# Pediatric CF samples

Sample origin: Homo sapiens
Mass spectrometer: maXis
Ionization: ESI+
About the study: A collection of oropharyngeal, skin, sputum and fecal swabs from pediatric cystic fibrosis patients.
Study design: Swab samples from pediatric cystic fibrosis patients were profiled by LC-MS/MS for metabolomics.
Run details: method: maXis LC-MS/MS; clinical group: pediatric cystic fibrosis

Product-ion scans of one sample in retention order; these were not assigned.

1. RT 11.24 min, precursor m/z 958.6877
strong (>30%): 117.0865 955.6996 958.6768
medium (5-30%): 159.1337 175.1292 233.1717 273.1950 291.2145 302.2035 389.2539 407.3029 447.3027 465.3458 493.3763 563.3711 621.4288 679.4469 738.4976 912.6437 956.2038 956.7124 957.1456

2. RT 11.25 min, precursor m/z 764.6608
strong (>30%): 184.0717 283.2613 309.2760
medium (5-30%): 123.1169 133.0818 185.0694 209.1147 284.2649 291.2100 297.2743 307.2577 310.2837 343.2366 481.3330 563.3803 621.4087 680.4681 761.5013 761.5827 762.5010 762.5522 762.6085

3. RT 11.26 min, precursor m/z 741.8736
strong (>30%): 115.0706 117.0863 157.1194 175.1298 215.1425 233.1721 273.1856 291.2143 389.2503 447.2914 505.3340 563.3716 679.4614 737.5040 739.5728
medium (5-30%): 186.1215 244.1647 309.2805 438.2865 467.3059 496.3276 621.4200

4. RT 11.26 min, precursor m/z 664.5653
strong (>30%): 227.1973 664.5576
medium (5-30%): 228.2031 325.2011 365.1340 383.2184 661.4793 661.5078 662.4874 662.5414
weak (<5%): 95.0825 137.0572 183.1003 199.1482 227.1419 303.2319 355.2609 356.2622 366.1350 377.2234 509.3965 662.4021

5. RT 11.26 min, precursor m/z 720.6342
strong (>30%): 283.2610
medium (5-30%): 284.2673 307.2611 309.2757 717.5142
weak (<5%): 161.0912 177.1119 183.2060 285.2634 308.2611 324.2571 337.0961 411.3507 717.5591 718.5198 720.6348

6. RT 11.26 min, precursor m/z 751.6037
strong (>30%): 227.1978 751.6017
medium (5-30%): 117.0864 228.2031 309.2762 310.2798 681.4885 748.5602 749.5676
weak (<5%): 135.1115 157.1156 177.1147 291.2170 293.1540 325.2178 469.2823 623.4498 682.4989 683.4920 747.5804 749.4875 749.6187

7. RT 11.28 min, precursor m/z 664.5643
strong (>30%): 227.1979 664.5568
medium (5-30%): 95.0835 228.2011 325.2021 355.2582 365.1363 383.2163 661.4964
weak (<5%): 133.0808 159.1095 165.0862 195.1319 209.1151 235.1746 315.2442 323.1950 356.2612 512.0073 603.4327 662.4338 662.5452

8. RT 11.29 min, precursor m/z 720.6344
strong (>30%): 283.2607
medium (5-30%): 284.2632 309.2776 310.2780 717.4973 720.6274
weak (<5%): 183.2053 263.2303 265.1609 299.2499 307.2645 308.2642 323.2552 325.2608 327.2837 718.5168

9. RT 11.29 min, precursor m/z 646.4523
strong (>30%): 117.0898 233.1717 337.1018 643.4844 644.4965
medium (5-30%): 115.0675 175.1283 175.1489 176.1331 233.1097 273.1876 291.2127 301.1727 349.2525 387.2443 389.2489 407.3113 447.2862 505.3296 506.3482 621.4161 644.4003

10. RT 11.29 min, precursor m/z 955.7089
strong (>30%): 115.0701 117.0874 157.1186 159.1355 175.1305 233.1704 244.1634 262.1867 291.2131 299.7270 331.2268 505.3362 621.4139 679.4774 955.7122
medium (5-30%): 186.1204 273.1847 302.1924 328.7482 386.7911 563.3833 680.4512

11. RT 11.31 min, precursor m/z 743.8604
strong (>30%): 117.0864 157.1185 175.1310 186.1197 233.1711 309.2762 505.3359
medium (5-30%): 215.1419 244.1611 291.2151 310.2818 389.2480 438.7878 447.2924 563.3757 603.4267 604.4313 619.4015 621.4185 679.4615 737.4995 741.5264

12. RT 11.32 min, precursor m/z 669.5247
strong (>30%): 603.4362 669.5244
medium (5-30%): 227.1960 323.1931 323.2606 325.2025 326.2123 361.2368 365.1326 383.2146 384.2135 387.2489 604.4352 666.5651 667.4922
weak (<5%): 211.1325 291.1570 331.2118 337.1055 366.1306 385.2336 605.4297

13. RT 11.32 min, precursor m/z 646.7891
strong (>30%): 233.1705 337.1003 447.2908 505.3322
medium (5-30%): 117.0872 157.1181 175.1279 186.1218 215.1384 291.2127 313.1992 331.2101 380.7437 387.2372 389.2488 448.2934 563.3766 564.3798 621.4142 622.4240 643.4893 644.4886

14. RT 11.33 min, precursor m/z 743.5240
strong (>30%): 157.1179 175.1285 186.1215 309.2761 505.3332 679.4574
medium (5-30%): 99.0761 117.0869 215.1411 233.1720 273.1882 291.2126 389.2484 418.2912 447.2949 496.3239 563.3740 621.4183 737.4997 738.5025 741.5510 741.6008

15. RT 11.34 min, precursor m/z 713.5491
strong (>30%): 713.5494
medium (5-30%): 159.1104 197.1290 227.1975 228.2007 309.2765 429.2703 709.6066 710.5362 710.5872 711.5275
weak (<5%): 133.0834 135.1160 151.1057 263.2310 323.2600 363.7709 366.3103 378.6893 427.2362 427.2724 694.5109

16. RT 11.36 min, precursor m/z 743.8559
strong (>30%): 117.0861 175.1280 233.1724 309.2759
medium (5-30%): 157.1181 215.1373 244.1623 291.2100 389.2478 438.2813 447.2935 448.2959 467.3072 496.3282 505.3307 563.3763 621.4146 679.4592 680.4621 737.5004 740.5764 741.5506

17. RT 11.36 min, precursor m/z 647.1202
strong (>30%): 175.1302 233.1755 337.1015 389.2505 447.2886 505.3318 563.3714 621.4101
medium (5-30%): 117.0879 157.0966 157.1144 186.1184 244.1621 291.2138 390.2560 438.2861 467.3064 525.8478 622.4247 643.4810 644.4836 645.5031

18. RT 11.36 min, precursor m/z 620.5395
strong (>30%): 227.1973
medium (5-30%): 133.0988 149.1274 207.1289 228.2021 307.1827 308.1881 617.4640
weak (<5%): 121.0952 147.1140 159.1102 175.1095 177.1122 183.0983 189.1259 229.2087 305.2428 307.1448 343.2278 344.2266 618.4786 618.5349

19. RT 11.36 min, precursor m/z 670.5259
strong (>30%): 603.4364 670.5230
medium (5-30%): 228.2040 307.2628 309.2740 323.2539 325.2011 326.2066 337.1001 365.1328 366.1361 383.2081 387.2419 501.3943 604.4383 648.4335 650.6364 667.5027 667.5666 668.4965
weak (<5%): 308.2604 388.2566

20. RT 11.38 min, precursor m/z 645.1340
strong (>30%): 115.0712 117.0858 157.1169 175.1295 186.1217 233.1712 389.2491 447.2908 448.2941 505.3318 563.3743 621.4180 643.4812
medium (5-30%): 185.1131 302.2022 331.2033 380.7459 390.2458 409.2646 438.2820 525.3474 622.4174

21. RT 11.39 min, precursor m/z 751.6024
strong (>30%): 751.6034
medium (5-30%): 149.0881 227.1963 309.2779 310.2825 557.4122 749.5470
weak (<5%): 99.0412 117.0850 228.2055 232.1188 233.1662 311.2843 319.1875 330.1830 411.3699 513.3929 748.4520 748.6248 748.9597 749.4552 749.9675

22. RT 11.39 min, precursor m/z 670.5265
strong (>30%): 325.2029 667.4886 670.5221
medium (5-30%): 261.1801 323.1873 323.2528 324.1949 365.1297 366.1369 391.1785 595.7698 600.4682 603.4360 604.4327 605.4404 625.3980 648.4514 648.7831 667.5536 668.4977 668.5587
weak (<5%): 311.2889

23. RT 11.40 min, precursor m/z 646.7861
strong (>30%): 115.0723 117.0870 157.1187 175.1290 186.1208 215.1405 233.1704 313.1991 337.1022 389.2468 409.2649 447.2875 505.3315 563.3763 621.4149
medium (5-30%): 291.2118 387.2406 438.2845 445.2779 506.3346 554.3649 564.3792

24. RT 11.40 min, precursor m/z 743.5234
strong (>30%): 115.0713 117.0858 157.1199 175.1289 233.1722 273.1836 291.2137 309.2770 389.2484 447.2896 563.3832 679.4586 680.4683 737.4990 741.5646
medium (5-30%): 99.0744 159.1361 176.1319 247.8266 407.2934 467.3039 505.3359

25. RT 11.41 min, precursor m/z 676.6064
strong (>30%): 283.2603 337.1032 365.1334
medium (5-30%): 284.2639 309.2742 338.1121 366.1364 389.2318 391.2389
weak (<5%): 227.1955 233.0693 285.2645 361.2385 367.2202 390.2289 673.5076 674.4992

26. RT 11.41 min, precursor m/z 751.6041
strong (>30%): 751.6014
medium (5-30%): 157.1186 227.1997 233.1728 309.2782 310.2788 311.2856 691.4843 748.4675 748.5898 748.9704 749.4449 749.5214 749.6030
weak (<5%): 99.0403 99.0784 249.1066 327.1973 429.2827 692.4053 747.6060 747.6604

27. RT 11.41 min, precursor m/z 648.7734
strong (>30%): 337.1021
medium (5-30%): 117.0864 175.1297 338.1059 389.2477 409.2647 438.2791 447.2940 505.3304 563.3737 621.4149 648.7743
weak (<5%): 186.1219 273.1811 313.1987 331.2073 380.2414 445.2740 467.3097 506.3390 622.4110 646.5121

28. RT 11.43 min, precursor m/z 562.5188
strong (>30%): 264.2657
medium (5-30%): 252.2621 253.2719 262.2493 265.2692 282.2755
weak (<5%): 109.0929 121.1088 167.0956 170.1514 227.1837 261.1018 266.2774 526.5023 544.4944 559.4848 560.2977 560.4388 560.4835

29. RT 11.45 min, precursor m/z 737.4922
strong (>30%): 691.4854 692.4944
medium (5-30%): 117.0855 149.0947 233.1727 283.2574 323.1882 325.2069 447.2977 505.3384 693.4924 735.5490 737.4949
weak (<5%): 87.0392 133.0805 157.1216 175.1252 253.2093 621.4207 733.5614 734.6223 735.6253

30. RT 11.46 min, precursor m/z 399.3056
strong (>30%): 399.3036
medium (5-30%): 145.0923 163.1062 176.1452 263.1250 320.1740 397.3605
weak (<5%): 254.1348 397.3017
